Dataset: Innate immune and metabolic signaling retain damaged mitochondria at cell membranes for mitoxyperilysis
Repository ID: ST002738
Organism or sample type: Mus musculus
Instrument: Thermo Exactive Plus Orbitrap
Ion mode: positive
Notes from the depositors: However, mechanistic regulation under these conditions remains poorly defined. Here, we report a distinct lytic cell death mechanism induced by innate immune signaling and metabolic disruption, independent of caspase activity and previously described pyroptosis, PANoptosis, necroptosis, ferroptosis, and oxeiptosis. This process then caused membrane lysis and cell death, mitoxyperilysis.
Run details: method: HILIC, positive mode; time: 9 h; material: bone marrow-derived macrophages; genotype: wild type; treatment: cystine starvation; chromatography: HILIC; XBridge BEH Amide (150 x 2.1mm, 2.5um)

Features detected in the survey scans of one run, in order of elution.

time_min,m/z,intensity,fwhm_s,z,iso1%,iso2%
19.55,236.9428,2.3e5,18,-,-,-
19.55,381.9327,2.3e5,11,-,-,-
19.59,327.0084,2.4e5,39,-,-,-
19.63,701.0841,3.2e6,9,1,24,-
19.63,284.1321,2.4e6,14,-,-,-
19.63,723.0663,2.1e6,9,1,18,-
19.63,306.1139,1.2e6,12,-,-,-
19.63,691.0578,9.9e5,12,-,-,-
19.63,805.0688,8.9e5,9,-,-,-
19.63,261.1551,8.5e5,12,-,-,-
19.63,200.0403,6.7e5,90,-,-,-
19.63,308.0801,6.4e5,7,-,-,-
19.63,713.0400,6.0e5,12,-,-,-
19.63,414.0295,5.2e5,9,-,-,-
19.63,578.0353,4.4e5,9,-,-,-
19.63,193.1698,4.0e5,95,-,-,-
19.63,887.0712,3.7e5,9,-,-,-
19.63,283.1366,3.6e5,9,-,-,-
19.63,735.0221,3.5e5,12,-,-,-
19.63,290.0837,3.2e5,18,-,-,-
19.63,305.1186,2.8e5,9,-,-,-
19.63,715.0354,2.8e5,9,-,-,-
19.63,312.0656,2.7e5,12,-,-,-
19.63,537.0347,2.3e5,9,-,-,-
19.67,388.1168,9.3e5,14,1,12,-
19.67,669.0770,8.5e5,12,1,26,57
19.67,150.1276,5.2e5,121,-,-,-
19.67,470.1201,4.3e5,14,-,-,-
19.67,693.0528,4.1e5,9,-,-,-
19.67,428.1751,3.1e5,9,-,-,-
19.67,450.1572,3.0e5,9,-,-,-
19.67,305.0265,2.3e5,28,-,-,-
19.67,274.1868,2.2e5,16,-,-,-
19.70,167.1541,8.8e5,79,-,-,-
19.70,164.1389,2.6e5,92,-,-,-
19.70,124.1120,2.3e5,119,-,-,-
19.74,648.1410,2.3e5,9,-,-,-
19.78,128.9533,2.4e6,78,-,-,-
19.78,298.1477,1.3e6,14,-,-,-
19.78,402.1324,1.1e6,12,-,-,-
